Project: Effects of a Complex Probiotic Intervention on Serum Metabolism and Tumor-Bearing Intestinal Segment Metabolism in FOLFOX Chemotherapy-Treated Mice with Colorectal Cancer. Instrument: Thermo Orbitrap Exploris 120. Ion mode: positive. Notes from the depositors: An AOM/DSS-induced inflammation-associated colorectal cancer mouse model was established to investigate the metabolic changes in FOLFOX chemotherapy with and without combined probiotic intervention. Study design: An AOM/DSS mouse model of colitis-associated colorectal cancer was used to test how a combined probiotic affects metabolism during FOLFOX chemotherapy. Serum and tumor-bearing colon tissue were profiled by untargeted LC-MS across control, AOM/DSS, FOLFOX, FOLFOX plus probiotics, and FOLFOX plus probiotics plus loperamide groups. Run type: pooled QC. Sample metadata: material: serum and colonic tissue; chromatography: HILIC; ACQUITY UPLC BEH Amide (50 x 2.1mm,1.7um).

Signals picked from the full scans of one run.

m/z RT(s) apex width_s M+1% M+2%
223.031 175 3.5e5 3 - -
272.160 175 2.8e5 3 - -
263.074 175 2.6e5 5 - -
212.103 175 2.5e5 3 - -
83.060 175 1.5e6 14 - -
299.119 175 1.5e6 3 - -
315.093 175 8.4e5 3 - -
433.248 175 6.5e5 3 - -
101.107 175 6.4e5 7 - -
164.109 175 5.7e5 8 - -
184.003 175 4.1e5 7 - -
97.076 175 4.0e5 14 - -
332.956 175 2.6e5 5 - -
316.982 175 2.3e5 3 - -
276.180 176 3.5e6 3 - -
145.133 176 1.8e6 3 - -
141.066 176 1.4e6 3 - -
318.191 176 8.3e5 3 - -
309.138 176 8.0e5 5 - -
166.051 176 7.3e5 10 - -
185.960 176 6.7e5 6 - -
188.128 176 6.4e5 5 - -
299.069 176 2.5e5 4 - -
274.049 177 8.2e5 5 - -
161.128 177 8.0e5 3 - -
171.149 177 7.9e5 19 - -
343.198 177 2.8e5 4 - -
145.049 177 2.2e6 3 - -
246.145 177 1.8e6 3 - -
198.061 177 1.5e6 3 - -
239.087 177 1.1e6 3 - -
144.102 177 1.1e6 5 - -
237.181 177 9.4e5 9 - -
255.065 177 8.8e5 3 - -
313.058 177 8.6e5 3 - -
284.100 177 7.4e5 3 - -
85.027 177 5.0e5 3 - -
131.090 177 4.6e5 3 - -
200.103 177 3.8e5 3 - -
102.088 177 2.6e5 6 - -
305.207 178 3.3e6 3 - -
323.218 178 3.2e6 3 - -
85.030 178 2.6e6 3 - -
214.039 178 2.2e6 3 - -
85.028 178 1.5e6 3 - -
329.032 178 9.7e5 3 - -
158.012 178 6.6e5 11 - -
225.207 178 3.9e5 12 - -
201.934 179 9.8e5 5 - -
176.008 179 4.3e5 3 - -
245.124 179 2.8e5 4 - -
160.901 179 2.7e6 3 - -
134.117 179 4.4e5 6 - -
119.118 180 3.5e6 3 - -
278.952 180 1.9e6 9 17 28
289.959 180 1.8e6 3 - -
183.005 180 1.8e6 3 - -
294.929 180 1.6e6 8 - -
189.967 180 4.0e5 6 - -
312.902 180 3.9e5 6 - -
120.966 180 2.8e5 9 - -
331.209 180 2.8e5 6 - -
394.904 180 2.7e5 6 - -
296.927 180 2.2e5 6 - -
140.047 181 3.5e6 6 - -
316.920 181 3.3e6 5 8 20
218.943 181 2.3e6 6 - -
387.936 181 2.2e6 3 - -
376.929 181 1.8e6 7 16 32
392.906 181 1.3e6 5 - -
156.042 181 1.1e6 5 - -
485.913 181 1.0e6 3 - -
139.915 181 9.8e5 10 - -
193.998 181 9.1e5 4 - -
536.009 181 7.9e5 2 - -
342.054 181 6.2e5 3 - -
681.867 181 5.9e5 3 - -
274.910 181 5.6e5 6 - -
356.855 181 5.5e5 5 - -
454.832 181 5.5e5 5 - -
279.110 181 4.7e5 5 - -
572.883 181 4.0e5 5 - -
208.014 181 3.8e5 5 - -
389.952 181 3.7e5 3 - -
193.962 181 3.4e5 5 - -
473.783 181 3.4e5 4 - -
220.941 181 3.0e5 6 - -
176.860 181 2.9e5 5 - -
476.904 181 2.8e5 5 - -
411.876 181 2.4e5 6 - -
375.803 181 2.3e5 7 - -
824.779 181 2.6e6 3 - -
238.913 181 2.5e6 4 - -
414.897 181 2.3e6 5 10 24
318.878 181 1.8e6 4 - -
388.860 181 1.4e6 4 - -
512.874 181 1.3e6 3 - -
140.936 181 1.3e6 4 - -
334.874 181 1.2e6 5 - -
166.951 181 1.1e6 5 - -
376.826 181 1.0e6 4 - -
624.750 181 9.8e5 4 - -
728.762 181 8.9e5 4 - -
835.683 181 8.6e5 3 79 -
220.901 181 8.1e5 4 - -
176.864 181 8.0e5 4 - -
122.924 181 8.0e5 5 - -
583.890 181 7.9e5 3 - -
610.851 181 7.9e5 3 - -
432.851 181 7.1e5 4 - -
786.694 181 7.1e5 3 - -
514.833 181 6.9e5 3 - -
237.892 181 5.9e5 5 - -
416.855 181 5.8e5 3 - -
112.896 181 5.5e5 5 - -
490.883 181 5.4e5 5 - -
787.685 181 5.2e5 3 - -
837.665 181 5.2e5 3 - -
490.834 181 4.7e5 3 - -
514.872 181 4.6e5 3 - -
335.868 181 4.5e5 4 - -
722.727 181 4.4e5 3 - -
650.787 181 3.9e5 3 - -
552.809 181 3.8e5 4 - -
433.845 181 3.6e5 4 - -
362.904 181 3.4e5 3 - -
710.791 181 3.3e5 3 - -
588.860 181 3.1e5 4 - -
614.810 181 2.9e5 4 - -
385.184 181 2.8e5 3 - -
534.825 181 2.7e5 3 - -
516.832 181 2.6e5 3 - -
77.928 181 2.5e5 5 - -
138.931 181 2.5e5 3 - -
532.845 182 3.0e6 3 - -
434.867 182 2.8e6 3 10 -
192.906 182 2.7e6 4 - -
584.815 182 2.6e6 3 - -
962.682 182 2.5e6 3 29 -
960.692 182 2.0e6 3 - -
668.738 182 1.9e6 4 22 -
866.691 182 1.6e6 3 - -
920.756 182 1.6e6 3 - -
586.813 182 1.5e6 3 - -
474.803 182 1.0e6 4 - -
1060.656 182 1.0e6 3 - -
804.673 182 9.2e5 3 - -
806.655 182 8.6e5 4 - -
706.695 182 7.2e5 3 - -
294.879 182 6.5e5 4 - -
534.805 182 6.1e5 4 - -
474.906 182 5.8e5 5 - -
320.876 182 5.8e5 3 - -
194.905 182 5.5e5 5 - -
1064.626 182 5.2e5 3 - -
610.720 182 5.2e5 4 - -
572.761 182 4.9e5 4 - -
904.642 182 4.9e5 3 - -
390.858 182 4.7e5 4 - -
572.782 182 4.4e5 3 - -
886.650 182 3.6e5 3 - -
334.918 182 3.0e5 4 - -
741.531 182 2.9e5 5 - -
936.634 182 2.5e5 3 - -
588.811 182 2.5e5 3 - -
472.785 183 3.0e6 5 - -
428.796 183 2.9e6 5 - -
630.782 183 2.7e6 4 14 39
766.722 183 2.7e6 4 - -
180.871 183 2.0e6 7 - -
274.852 183 1.6e6 6 - -
768.702 183 1.5e6 4 27 -
532.805 183 1.5e6 5 - -
374.809 183 1.4e6 5 - -
474.784 183 1.2e6 5 - -
570.761 183 1.0e6 5 - -
608.718 183 1.0e6 4 - -
526.773 183 8.9e5 5 - -
510.741 183 7.7e5 5 - -
378.842 183 6.7e5 3 - -
534.783 183 5.9e5 5 - -
280.865 183 5.8e5 3 - -
212.068 183 4.6e5 3 - -
380.839 183 4.5e5 3 - -
730.741 183 3.3e5 4 - -
432.792 183 2.7e5 5 - -
225.970 183 2.3e5 5 - -
236.899 183 2.2e5 4 - -
476.782 183 2.2e5 3 - -
338.076 183 2.7e6 3 - -
86.909 183 1.9e6 5 - -
632.761 183 1.2e6 5 16 -
670.718 183 9.2e5 5 28 42
182.888 183 7.1e5 3 - -
634.741 183 7.1e5 6 - -
572.739 183 5.2e5 5 - -
276.850 183 4.9e5 5 - -
376.807 183 4.1e5 5 - -
138.919 183 3.7e5 7 - -
634.768 183 3.7e5 4 - -
512.741 183 3.4e5 5 - -
246.156 183 3.4e5 4 - -
334.814 183 2.7e5 5 - -
224.821 183 2.6e5 4 - -
536.785 183 2.6e5 5 - -
566.708 183 2.4e5 5 - -
184.886 183 2.4e5 3 - -
574.742 183 2.1e5 4 - -
412.764 184 2.6e6 7 - -
414.762 184 1.1e6 7 - -
474.764 184 1.1e6 5 - -
672.697 184 6.3e5 4 - -
222.823 184 5.7e5 4 - -
476.763 184 5.3e5 7 - -
636.719 184 5.1e5 4 21 -
536.763 184 3.5e5 9 - -
574.719 184 3.3e5 5 - -
98.926 184 2.6e5 7 - -
512.719 184 2.5e5 3 - -
468.731 184 2.4e5 5 - -
550.677 184 2.1e5 3 - -
232.842 185 3.1e6 6 - -
370.754 185 2.4e6 6 - -
376.788 185 1.2e6 6 - -
372.752 185 1.1e6 5 - -
234.840 185 8.7e5 7 - -
276.831 185 8.4e5 7 - -
478.742 185 6.6e5 5 - -
674.676 185 5.3e5 5 - -
318.783 185 4.2e5 6 - -
774.633 185 3.0e5 5 - -
454.698 185 2.7e5 5 - -
278.829 185 2.6e5 5 - -
414.744 185 1.5e6 6 - -
476.744 185 1.4e6 5 - -
129.113 185 8.9e5 12 - -
83.060 185 8.8e5 2 - -
174.124 185 8.4e5 4 - -
416.742 185 7.3e5 5 - -
378.786 185 4.4e5 6 - -
237.004 185 4.3e5 3 - -
516.698 185 3.8e5 5 - -
122.106 185 2.7e5 14 - -
338.832 185 2.6e5 7 - -
438.788 185 2.4e5 5 - -
121.099 185 2.2e5 15 - -
196.952 185 2.2e5 10 - -
162.112 186 1.6e6 3 - -
514.699 186 7.1e5 5 - -
452.699 186 5.3e5 5 - -
127.050 186 5.1e5 4 - -
161.092 186 5.0e5 3 - -
738.654 186 4.0e5 4 32 64
538.743 186 3.7e5 5 - -
838.613 186 3.1e5 5 - -
876.567 186 3.0e5 5 89 97
614.653 186 2.8e5 5 - -
840.612 186 2.8e5 4 26 -
642.698 186 2.6e5 4 - -
188.128 186 2.4e5 4 - -
286.105 187 3.6e6 3 11 5
260.172 187 2.3e6 5 13 13
85.131 187 2.1e6 2 - -
638.699 187 1.7e6 5 21 58
576.699 187 9.9e5 5 20 49
676.654 187 8.9e5 5 28 67
776.612 187 5.0e5 5 48 75
85.028 187 4.0e5 3 - -
85.030 187 3.1e5 3 - -
354.780 187 3.0e5 11 - -
227.032 187 2.4e5 3 - -
267.014 187 2.2e5 3 - -
377.783 187 2.2e5 9 - -
306.048 187 5.5e5 3 - -
415.738 187 5.1e5 9 - -
170.117 187 4.3e5 9 - -
256.082 187 3.6e5 4 - -
477.739 187 3.4e5 7 - -
218.138 188 3.4e6 3 11 -
114.031 188 1.9e6 3 - -
333.793 188 4.1e5 11 - -
122.082 189 8.3e5 3 - -
125.086 189 4.8e5 3 - -
85.137 189 4.2e5 3 - -
158.188 189 2.7e5 3 - -
167.244 189 2.2e6 3 - -
85.135 189 1.3e6 3 - -
85.135 189 1.1e6 4 - -
83.120 189 1.1e6 4 12 -
170.254 189 5.0e5 3 - -
85.136 189 4.5e5 3 - -
107.114 189 2.5e5 3 - -
300.811 189 2.3e5 12 - -
177.087 190 8.5e5 3 - -
146.081 190 8.4e5 5 - -
130.086 190 4.3e5 5 - -
252.998 190 3.0e5 3 - -
277.826 190 2.8e5 11 - -
199.001 190 2.7e5 14 - -
260.124 190 2.6e5 4 - -
131.118 191 9.4e5 8 8 -
196.097 191 1.1e6 3 - -
298.813 191 7.9e5 12 - -
302.218 191 4.9e5 5 - -
285.119 191 4.4e5 3 - -
186.112 191 3.1e5 4 - -
259.140 191 2.2e5 5 - -
90.055 192 3.2e6 3 - -
283.062 192 2.4e6 3 9 9
184.090 192 1.7e6 3 8 6
201.117 192 9.9e5 3 22 -
181.028 192 7.5e5 14 - -
228.080 192 5.4e5 3 - -
212.091 192 5.3e5 3 - -
332.031 192 4.8e5 8 - -
195.881 192 4.5e5 16 - -
378.080 192 3.3e5 3 - -
276.065 192 3.0e5 7 - -
157.097 192 2.8e5 6 - -
100.075 192 2.6e5 8 - -
244.058 192 2.4e5 3 - -
173.103 193 2.7e6 8 7 11
148.097 193 2.6e6 8 6 -
118.086 193 2.3e6 12 - -
70.065 193 1.9e6 14 6 -
207.097 193 1.7e6 3 7 -
198.076 193 1.7e6 3 - -
112.087 193 1.6e6 14 5 10
317.193 193 1.6e6 8 - -
74.096 193 1.3e6 11 5 -
75.055 193 9.8e5 12 - -
140.002 193 8.5e5 14 - -
199.119 193 7.1e5 4 - -
294.181 193 4.6e5 4 - -
283.009 193 4.4e5 3 - -
127.097 193 4.2e5 10 - -
172.071 193 4.1e5 3 - -
117.102 193 4.0e5 14 - -
225.207 193 4.0e5 9 - -
329.182 193 3.7e5 2 - -
216.868 193 3.7e5 12 - -
99.091 193 3.4e5 14 - -
182.081 193 2.9e5 10 - -
131.101 193 2.8e5 14 - -
114.055 193 2.8e5 8 - -
144.102 193 2.4e5 3 - -
375.198 193 2.3e5 6 - -
188.176 193 3.6e6 15 10 -
104.070 193 1.9e6 4 - -
132.102 193 1.2e6 12 7 -
171.149 193 9.7e5 14 12 -
97.076 193 7.1e5 9 - -
188.103 193 6.1e5 4 - -
175.090 193 5.1e5 8 17 -
274.274 193 4.3e5 9 - -
84.081 193 3.6e5 10 - -
151.061 193 2.4e5 15 - -
179.118 193 2.4e5 8 - -
516.314 193 2.1e5 3 - -
230.186 194 2.4e6 4 12 -
83.060 194 2.1e6 12 5 -
165.051 194 1.3e6 14 - -
241.154 194 1.2e6 13 14 -
109.076 194 1.2e6 6 7 -
160.108 194 7.6e5 4 - -
245.161 194 7.2e5 4 - -
216.123 194 6.4e5 3 - -
205.118 194 5.6e5 9 - -
222.988 194 4.9e5 3 - -
127.123 194 4.1e5 14 - -
162.899 194 4.0e5 14 - -
152.070 194 3.6e5 8 - -
102.128 194 2.5e5 10 - -
147.076 195 2.7e6 4 6 4
160.901 195 2.7e6 14 - -
320.163 195 5.7e5 3 - -
271.912 195 5.4e5 3 - -
146.980 195 4.7e5 7 - -
229.155 195 3.5e5 13 - -
156.149 195 3.2e5 10 - -
124.024 195 3.0e5 12 - -
88.076 195 2.9e5 6 - -
74.071 195 2.8e5 8 - -
106.086 195 2.4e5 8 - -
140.118 195 2.3e5 8 - -
282.839 195 2.2e5 6 - -
144.982 195 9.1e5 8 - -
145.108 195 8.8e5 9 - -
292.175 195 6.9e5 3 - -
215.139 195 5.5e5 8 - -
88.112 195 4.4e5 9 - -
129.066 195 4.4e5 4 - -
136.062 195 3.0e5 8 - -
129.102 195 2.1e5 8 - -
72.081 196 1.4e6 9 - -
128.070 196 1.3e6 6 - -
258.145 196 1.1e6 3 - -
182.092 196 1.0e6 3 - -
89.107 196 9.9e5 9 - -
213.123 196 8.6e5 6 - -
